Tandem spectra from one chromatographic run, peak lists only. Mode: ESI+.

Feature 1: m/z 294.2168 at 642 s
5–25 %: 126.056,130.065,134.094,158.063,175.125,177.074,191.115,193.129,204.066,206.066,222.166,224.091,237.119,247.071,247.106,248.147,249.115,250.135,250.163,252.153,254.292,292.203 | 25–60 %: 125.070,137.072,221.166,247.144,294.213 | > 60 %: 249.160

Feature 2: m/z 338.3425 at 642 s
25–60 %: 96.081,110.095,111.077,135.076,142.123,151.152,163.056,165.051,180.041,213.113,228.233,245.125,246.107,255.143,277.122,281.116,291.175,291.248,293.183,336.235 | > 60 %: 180.104,222.011,236.126

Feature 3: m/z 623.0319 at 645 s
≤ 5 %: 287.949,291.938,311.951,349.965,352.945,395.968,478.988 | 5–25 %: 289.943,329.958,331.954,333.949,351.962,353.956,373.966,391.974,393.970,411.980,413.975,415.974,455.988,457.983,541.009,559.024 | 25–60 %: 475.994,477.990,558.017 | > 60 %: 540.006,623.033

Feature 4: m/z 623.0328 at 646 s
≤ 5 %: 269.938,333.949,373.964,411.981,476.993,559.022 | 5–25 %: 289.942,290.926,331.955,351.957,353.952,393.971,413.977,415.975,455.987,457.985,478.991,541.011 | 25–60 %: 475.993,477.988,558.017 | > 60 %: 540.007,623.031

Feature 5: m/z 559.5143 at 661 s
≤ 5 %: 97.072,125.072,149.017,164.927,169.089,197.132,200.041,202.091,213.124,226.018,241.161,261.959,299.201,349.119,371.177,436.328,518.291,521.265,557.443 | 5–25 %: 132.102 | > 60 %: 559.519

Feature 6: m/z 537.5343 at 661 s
≤ 5 %: 149.024,254.243 | 5–25 %: 281.296,283.282,299.306 | > 60 %: 282.280

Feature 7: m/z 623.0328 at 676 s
≤ 5 %: 226.973,248.980,269.937,285.954,290.929,329.960,333.946,391.974,414.964,457.996,478.986 | 5–25 %: 125.990,287.947,289.945,311.951,331.953,351.965,353.952,413.980,415.970,455.985,475.995,541.009 | 25–60 %: 393.971,477.993,558.016 | > 60 %: 540.008,623.035

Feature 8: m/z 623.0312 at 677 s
≤ 5 %: 125.992,269.935,290.006,290.933,333.952,395.961,476.994,602.025 | 5–25 %: 204.972,245.935,287.947,289.944,291.938,331.954,351.964,353.954,393.970,413.974,415.972,455.988,457.983,475.994,479.000,541.011 | 25–60 %: 477.988,558.021 | > 60 %: 540.007,623.034

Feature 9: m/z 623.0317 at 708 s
5–25 %: 188.005,204.974,247.931,254.927,265.951,269.933,287.955,289.948,291.934,329.955,331.959,333.951,351.959,373.969,411.992,413.975,415.971,457.977,478.986,541.008,559.024 | 25–60 %: 393.971,455.992,475.990,477.988,558.014 | > 60 %: 540.004,623.030

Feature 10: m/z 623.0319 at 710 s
5–25 %: 204.975,226.007,247.987,248.980,285.951,287.947,288.933,289.940,290.010,331.953,349.084,351.959,373.967,391.989,393.970,395.961,411.974,413.978,415.971,455.989,456.997,475.993,541.002,621.413 | 25–60 %: 477.989,558.017 | > 60 %: 540.008,623.031

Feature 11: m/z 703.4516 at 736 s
5–25 %: 167.059,223.067,225.052,226.007,244.139,285.008,299.097,353.053,355.106,356.080,359.018,359.169,466.985,700.209 | > 60 %: 703.457

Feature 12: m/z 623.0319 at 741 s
5–25 %: 127.986,170.991,211.101,232.116,251.143,267.938,269.098,269.938,285.945,287.941,289.948,331.958,333.949,353.948,373.966,393.970,396.951,413.978,415.978,457.983,541.003,621.431 | 25–60 %: 455.986,475.995,477.988,558.025 | > 60 %: 540.004,623.031

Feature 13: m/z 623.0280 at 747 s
5–25 %: 115.087,227.080,247.998,289.938,290.924,309.955,315.138,331.953,346.120,351.957,373.956,375.104,393.974,394.965,415.982,416.977,419.125,455.989,457.986,477.157,540.998,558.063,621.426 | 25–60 %: 475.996,477.991,558.020 | > 60 %: 540.007,623.035

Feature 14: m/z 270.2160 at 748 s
≤ 5 %: 99.078,122.089,126.093,141.087,155.118,166.113,167.067,169.105,170.091,188.076,196.094,197.126,228.112 | 5–25 %: 98.058,140.108,167.116,169.082,179.111,207.148,208.148,224.125,227.144,270.220 | 25–60 %: 168.103,226.142 | > 60 %: 225.160

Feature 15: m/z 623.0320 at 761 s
5–25 %: 166.089,207.056,227.008,264.057,272.933,287.952,288.963,289.948,290.923,311.003,315.100,331.949,351.154,366.157,411.987,413.974,455.999,476.182,620.444,621.249,621.345 | 25–60 %: 393.969,415.976,476.002,477.993,558.011 | > 60 %: 540.011,623.033

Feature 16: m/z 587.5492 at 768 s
≤ 5 %: 291.174,306.117,370.171,437.201 | 5–25 %: 102.092,176.064,247.990 | > 60 %: 587.548

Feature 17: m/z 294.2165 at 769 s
≤ 5 %: 107.084,125.134,130.067,131.072,135.077,194.139,195.097 | 5–25 %: 117.062,125.071,134.094,137.117,138.051,152.106,158.058,159.075,164.108,191.113,201.102,207.110,237.123,247.143,248.134,250.137,250.164 | 25–60 %: 137.070,221.166,294.214 | > 60 %: 249.160

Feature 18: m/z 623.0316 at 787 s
≤ 5 %: 289.941,329.958,353.958,478.989,559.017 | 5–25 %: 331.953,351.961,393.971,413.977,415.974,455.987,457.982,475.993,541.008 | 25–60 %: 477.988,558.016 | > 60 %: 540.005,623.031

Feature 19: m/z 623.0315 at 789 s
≤ 5 %: 125.990,269.937,287.946,290.928,291.938,329.956,333.948,352.942,353.954,354.938,373.964,395.966,457.980,478.990,559.018 | 5–25 %: 289.943,331.953,351.958,393.969,413.977,415.971,455.987,475.994,541.010 | 25–60 %: 477.990,558.019 | > 60 %: 540.007,623.032

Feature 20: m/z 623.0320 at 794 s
≤ 5 %: 245.936,269.937,287.948,291.939,329.958,333.949,349.965,353.957,373.962,478.991,559.020 | 5–25 %: 289.943,331.954,351.961,393.972,395.966,413.977,415.973,455.987,457.984,541.007 | 25–60 %: 475.994,477.989,558.016 | > 60 %: 540.006,623.032

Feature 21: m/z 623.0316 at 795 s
≤ 5 %: 290.929,291.935,311.946,333.947,352.943,353.954,373.964,395.965,411.980,478.987,559.020 | 5–25 %: 287.949,289.943,331.954,351.960,393.969,413.976,415.972,455.985,457.984,475.993,541.008 | 25–60 %: 477.989,558.016 | > 60 %: 540.006,623.031

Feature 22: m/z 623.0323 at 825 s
≤ 5 %: 287.947,291.938,353.955,373.963,395.966,478.989,559.022 | 5–25 %: 289.943,331.953,351.959,393.971,413.977,415.972,455.988,457.983,475.994,541.009 | 25–60 %: 477.989,558.016 | > 60 %: 540.006,623.032

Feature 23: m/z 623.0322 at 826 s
≤ 5 %: 269.937,291.938,353.955,373.965,395.967,478.989 | 5–25 %: 289.943,331.955,351.960,393.971,413.977,415.974,455.987,457.984,475.994,541.009 | 25–60 %: 477.990,558.017 | > 60 %: 540.006,623.032

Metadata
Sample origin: Cutibacterium acnes and Staphylococcus aureus
Mass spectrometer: maXis
Medium: BHI broth, anaerobic
Material: culture supernatant
Treatment: coculture
Extract: methanol-water (4:1)
Strain: KPA171202 and JE2
Time: day 7
Project: C.acnes and S.aureus BHI coculture
Keywords: S. aureus, C. acnes, Coculture, skin microorganism
Repository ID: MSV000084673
